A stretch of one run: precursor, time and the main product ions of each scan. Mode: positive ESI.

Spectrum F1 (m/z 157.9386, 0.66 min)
125.0026 100
106.9920 51
97.0077 43
84.9598 10
78.9972 10

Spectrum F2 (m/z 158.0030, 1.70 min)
125.0026 100
106.9920 53
97.0077 42
78.9973 11

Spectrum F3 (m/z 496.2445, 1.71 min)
144.0752 100
145.0786 76
211.1103 42
175.0892 33
193.0996 30
143.0717 26
212.1137 25
132.0751 20
149.0825 19
131.0719 18
176.0923 18
194.1031 17
150.0858 16
210.1069 15
192.0962 11
174.0862 11
88.0581 7
102.0737 4

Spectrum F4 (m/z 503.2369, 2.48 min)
142.0685 100
141.0651 92
143.0718 61
140.0617 45
208.1002 38
209.1035 31
172.0790 30
191.0930 29
190.0896 28
207.0969 26
129.0651 24
173.0825 22
171.0757 21
147.0757 19
210.1069 18
144.0753 18
130.0685 17
148.0789 17
128.0616 17
189.0865 16
146.0723 12
192.0962 12
139.0581 11
131.0719 11
174.0863 10
206.0937 10
170.0720 8
149.0829 8
188.0829 7
211.1103 7
127.0582 5
86.0514 5
193.0996 5
101.0701 4

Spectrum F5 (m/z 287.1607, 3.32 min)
152.1085 100
151.1051 77
153.1118 73
150.1019 26
154.1151 23
255.1347 8
155.1186 7
205.0855 4

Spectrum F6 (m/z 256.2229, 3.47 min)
91.1133 100
90.1099 71
256.2259 25
123.0907 8
124.0942 7
122.0876 5

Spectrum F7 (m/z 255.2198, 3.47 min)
90.1100 100
91.1133 69
89.1066 34
255.2193 12
123.0908 10
122.0876 10
121.0842 4
124.0944 4

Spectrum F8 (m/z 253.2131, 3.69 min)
89.1066 100
90.1099 92
88.1033 45
91.1133 32
253.2142 12
101.0598 8
236.1287 6
161.0963 6
87.0999 6
189.0903 6
102.0629 6
136.1153 5
119.0856 5
175.0882 5
207.1023 5
147.0803 5
221.0943 5
235.0974 4
165.0906 4
235.1449 4

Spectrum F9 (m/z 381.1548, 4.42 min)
381.1575 100
363.1482 58
317.1393 47
345.1343 44
299.1280 40
164.0708 36
271.1332 31
157.1015 27
335.1515 26
253.1227 25
173.0961 25
229.1223 24
289.1443 24
340.6804 24
317.1034 23
257.1156 23
363.1069 23
349.1379 21
303.1240 21
199.1121 21
285.1121 21
215.1066 20
166.1593 20
196.0974 19
289.1078 19
299.0923 18
243.1382 18
185.0962 18
227.1073 18
364.1391 18
201.0916 18
145.1016 17
335.1122 17
187.1113 17
243.1010 17
171.1167 17

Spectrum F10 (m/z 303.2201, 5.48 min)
125.0977 100
126.1011 90
124.0943 53
127.1044 39
150.1314 29
151.1346 23
149.1280 22
89.1067 19
90.1100 18
123.0910 11
88.1032 10
257.1542 9
128.1077 9
148.1245 9
250.1531 8
285.1502 8
152.1380 7
91.1133 7
242.1958 6
257.1179 6
243.1381 6
197.1329 5
119.0856 5
239.1440 5
215.1069 5
285.1183 5
107.0855 5
169.1021 5
157.1012 5
211.1119 5
135.0804 5
95.0857 5
268.1269 5
97.0648 5
105.0700 5
171.1167 5

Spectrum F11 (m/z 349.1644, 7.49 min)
349.1627 100
270.1256 22
331.1536 21
331.1908 18
285.1484 16
271.1311 15
313.1802 15
303.1591 15
313.1429 13
257.1540 12
285.1847 12
107.0858 12
317.1367 12
201.1272 11
119.0858 11
121.1014 10
197.1328 9
225.1269 9
244.1637 9
161.0964 9
95.0856 9
171.1168 9
123.0805 9
145.1012 9
157.1007 8
81.0702 8
133.1012 8
159.1167 8
175.1121 8
135.0803 8
173.0957 8
149.0961 8
215.1071 8
211.1482 8
147.1167 8
109.1014 8

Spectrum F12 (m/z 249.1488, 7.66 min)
95.0492 100
231.1379 37
189.1276 24
203.1430 22
203.1071 20
207.1383 20
189.0909 17
119.0856 17
175.0753 17
107.0855 17
145.1013 16
111.0804 16
231.1016 15
109.1014 14
185.1324 14
161.0959 14
133.1015 14
153.0916 13
147.1167 13
213.1272 12
159.1174 12
175.1113 12
191.1063 11
173.0962 11
161.1328 11
171.1166 11
143.0854 10
105.0696 10
165.0911 10
93.0699 9
157.1012 9
109.0650 9
147.0805 8
137.0962 8
217.0861 8
131.0856 8

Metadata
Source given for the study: environmental samples
Mass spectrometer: Q Exactive
Extract: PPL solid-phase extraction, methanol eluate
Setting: dark incubation experiment
Time: initial
Material: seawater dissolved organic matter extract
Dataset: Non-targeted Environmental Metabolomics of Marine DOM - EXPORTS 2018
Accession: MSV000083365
